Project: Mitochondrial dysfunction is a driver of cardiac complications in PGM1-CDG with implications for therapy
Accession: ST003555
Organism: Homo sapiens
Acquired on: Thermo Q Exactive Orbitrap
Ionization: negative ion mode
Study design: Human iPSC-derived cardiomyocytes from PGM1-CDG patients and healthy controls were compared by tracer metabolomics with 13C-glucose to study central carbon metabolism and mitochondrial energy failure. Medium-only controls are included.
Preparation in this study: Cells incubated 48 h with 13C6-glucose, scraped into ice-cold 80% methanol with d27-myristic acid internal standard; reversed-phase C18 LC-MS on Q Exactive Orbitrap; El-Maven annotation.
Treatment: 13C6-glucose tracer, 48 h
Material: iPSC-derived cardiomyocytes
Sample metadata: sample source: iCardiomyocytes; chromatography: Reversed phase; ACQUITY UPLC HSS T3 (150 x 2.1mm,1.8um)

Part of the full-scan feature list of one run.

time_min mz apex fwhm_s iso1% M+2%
26.07 208.134 6.1e6 21 13 -
26.07 292.192 3.3e6 11 17 -
26.07 181.124 1.0e6 20 - -
26.07 561.403 7.3e5 13 - -
26.08 299.186 1.1e6 13 - -
26.10 243.160 9.0e5 10 - -
26.10 421.271 4.4e5 17 - -
26.11 401.338 1.0e6 17 - -
26.12 322.202 9.3e5 16 - -
26.12 187.134 8.4e5 15 - -
26.12 366.301 5.8e5 12 - -
26.13 372.202 6.6e5 26 - -
26.14 223.083 6.3e5 68 - -
26.14 299.197 5.3e5 16 - -
26.16 354.228 6.6e6 16 20 -
26.16 241.156 7.6e5 21 - -
26.18 221.166 4.4e5 16 - -
26.19 328.212 4.6e6 27 - -
26.19 279.171 4.4e5 14 - -
26.20 283.104 2.8e6 85 - -
26.20 393.348 8.6e5 14 - -
26.22 365.244 2.6e6 14 21 -
26.23 345.275 1.6e6 22 21 -
26.23 395.255 1.0e6 12 - -
26.23 303.229 6.2e5 14 - -
26.24 368.317 8.8e5 14 - -
26.25 224.075 7.2e5 16 - -
26.26 324.237 6.0e5 19 - -
26.26 493.365 5.8e5 14 - -
26.28 326.233 1.3e7 14 20 -
26.28 266.212 5.7e6 14 17 -
26.28 256.192 2.3e6 27 15 -
26.28 279.208 1.7e6 18 19 -
26.28 296.132 1.2e6 17 17 -
26.28 324.178 1.1e6 10 - -
26.28 318.228 8.6e5 24 - -
26.28 302.189 4.9e5 14 - -
26.28 382.223 4.4e5 70 - -
26.29 142.124 5.7e6 12 8 -
26.29 73.030 3.2e6 11 - -
26.29 140.108 2.8e6 14 - -
26.29 283.211 2.4e6 25 - -
26.29 224.129 1.5e6 27 15 -
26.29 243.179 1.0e6 12 - -
26.29 194.155 9.1e5 16 - -
26.29 100.077 8.6e5 56 - -
26.29 509.397 5.5e5 8 - -
26.29 582.486 5.2e5 9 - -
26.30 383.255 5.1e6 16 24 -
26.31 416.022 2.5e6 13 10 -
26.32 250.145 1.5e6 17 18 -
26.32 315.192 9.3e5 14 - -
26.32 223.145 8.6e5 23 - -
26.33 221.155 1.1e6 12 - -
26.33 355.223 9.2e5 32 - -
26.33 220.147 5.6e5 10 - -
26.35 323.234 3.1e6 19 - -
26.35 326.197 1.8e6 67 20 -
26.35 372.239 1.7e6 29 - -
26.35 236.105 1.6e6 10 - -
26.35 375.179 4.6e5 11 - -
26.36 254.176 4.6e6 26 14 -
26.36 250.181 1.4e6 32 - -
26.36 264.160 8.8e5 17 - -
26.37 239.165 8.2e5 14 - -
26.38 336.218 6.3e5 124 - -
26.40 309.171 4.9e5 12 - -
26.40 315.228 9.8e5 14 - -
26.42 312.290 8.4e6 14 19 -
26.42 116.929 8.3e6 6 - -
26.42 319.215 1.1e6 15 - -
26.42 309.254 5.2e5 13 - -
26.43 283.239 4.1e6 16 16 -
26.43 369.239 3.4e6 15 21 -
26.43 363.228 1.0e6 16 - -
26.43 392.244 4.9e5 13 - -
26.45 370.223 8.9e5 43 - -
26.45 174.114 6.5e5 239 - -
26.47 384.239 6.8e5 47 - -
26.48 395.328 1.4e6 10 22 -
26.48 262.181 1.3e6 15 20 -
26.48 427.282 9.1e5 21 30 -
26.48 240.197 7.2e5 13 - -
26.49 239.129 3.2e6 11 14 -
26.49 195.139 6.7e5 11 - -
26.50 377.244 4.9e5 15 - -
26.51 407.255 6.0e5 12 - -
26.52 385.307 1.1e6 31 27 -
26.52 279.179 4.9e5 14 - -
26.53 371.255 1.5e6 22 - -
26.53 238.218 7.7e5 10 - -
26.53 412.270 6.9e5 16 - -
26.54 339.301 7.8e6 16 20 -
26.54 401.338 1.2e6 16 - -
26.54 375.278 1.0e6 17 30 -
26.54 254.213 5.2e5 16 - -
26.55 278.176 2.7e6 15 - -
26.55 198.114 9.0e5 19 - -
26.55 566.455 6.9e5 16 38 -
26.56 181.171 6.6e5 12 - -
26.57 227.177 3.6e6 12 12 -
26.57 183.187 2.9e6 11 12 -
26.58 269.187 9.2e6 13 15 -
26.58 340.212 6.5e6 60 18 -
26.58 329.208 1.5e6 14 - -
26.58 496.340 1.2e6 9 28 -
26.59 342.228 1.6e7 24 20 2
26.59 199.145 9.0e6 13 11 -
26.59 236.129 2.0e6 18 16 -
26.59 154.088 1.4e6 87 - -
26.59 234.150 1.2e6 14 - -
26.59 318.184 9.2e5 24 - -
26.59 316.168 5.8e5 14 - -
26.59 305.163 5.4e5 10 - -
26.59 251.153 4.5e5 16 - -
26.60 216.161 2.2e6 12 14 -
26.60 509.361 1.1e6 24 34 -
26.63 320.223 1.0e6 20 - -
26.63 316.249 2.1e6 13 18 -
26.63 702.517 1.8e6 9 43 -
26.63 325.202 1.8e6 13 22 -
26.63 313.249 4.6e5 21 - -
26.63 435.248 4.4e5 10 - -
26.65 241.192 6.0e5 16 - -
26.65 176.145 4.6e5 11 - -
26.66 276.160 1.1e7 10 16 -
26.66 256.228 1.2e6 14 - -
26.66 480.218 1.0e6 13 - -
26.66 384.242 9.9e5 6 - -
26.66 366.228 5.8e5 110 - -
26.66 625.434 4.5e5 8 - -
26.67 697.539 2.9e6 9 43 10
26.67 575.419 2.5e6 14 40 -
26.67 436.282 6.4e5 13 - -
26.68 294.171 2.3e6 28 - -
26.69 356.244 8.6e5 26 - -
26.69 629.466 7.2e5 10 42 -
26.70 259.137 9.6e5 13 - -
26.70 393.275 6.6e5 20 - -
26.71 236.166 8.8e5 22 - -
26.71 319.202 6.2e5 10 - -
26.72 373.270 1.2e6 19 22 -
26.73 266.212 7.4e6 14 18 -
26.73 306.171 6.8e5 17 - -
26.73 349.262 5.0e5 12 - -
26.74 116.929 7.9e6 4 - -
26.74 384.242 7.0e5 3 - -
26.74 493.365 5.7e5 17 - -
26.75 423.323 6.4e5 22 - -
26.76 326.233 1.1e7 16 18 2
26.76 409.271 1.0e6 15 23 -
26.76 113.061 4.7e5 145 - -
26.77 313.294 2.5e6 16 - -
26.77 300.218 2.1e6 21 17 -
26.77 317.200 1.0e6 14 - -
26.78 327.229 1.4e6 16 18 -
26.78 302.189 5.9e5 17 - -
26.79 281.223 1.3e7 15 17 -
26.79 306.207 7.9e6 10 20 -
26.79 256.192 3.2e6 11 14 -
26.79 128.108 2.7e6 20 - -
26.79 169.012 5.3e5 227 - -
26.79 655.481 4.7e5 6 - -
26.79 271.203 4.5e5 16 - -
26.80 312.290 1.2e7 16 - -
26.80 260.187 1.1e6 25 - -
26.80 508.377 5.4e5 16 - -
26.81 342.301 4.7e6 14 22 -
26.81 299.205 9.6e5 36 - -
26.81 380.244 6.4e5 17 - -
26.82 212.166 1.1e7 16 13 -
26.82 227.165 6.4e5 13 - -
26.83 358.223 3.1e6 21 18 -
26.83 356.207 2.0e6 16 19 -
26.83 169.048 1.1e6 271 - -
26.84 200.166 1.5e6 29 - -
26.86 313.213 4.0e6 14 16 -
26.86 373.234 9.0e5 18 - -
26.86 257.187 7.4e5 13 - -
26.87 374.218 9.1e5 15 - -
26.87 347.233 6.9e5 32 - -
26.88 73.030 2.8e6 77 - -
26.88 311.234 8.1e5 28 - -
26.89 325.249 3.6e6 16 - -
26.89 295.239 1.0e6 20 - -
26.89 429.326 6.2e5 11 - -
26.89 525.355 5.3e5 18 - -
26.89 379.224 4.9e5 15 - -
26.91 115.077 1.8e6 21 - -
26.91 439.354 9.2e5 27 28 -
26.92 395.292 3.9e6 35 25 -
26.92 413.302 3.5e6 24 - -
26.92 326.252 7.2e5 14 - -
26.92 428.313 4.8e5 14 - -
26.93 453.370 9.6e6 17 27 5
26.93 393.348 7.0e6 19 24 -
26.94 290.197 3.1e6 13 15 -
26.94 337.286 2.0e6 15 - -
26.95 116.929 8.1e6 11 - -
26.95 125.097 1.4e6 24 - -
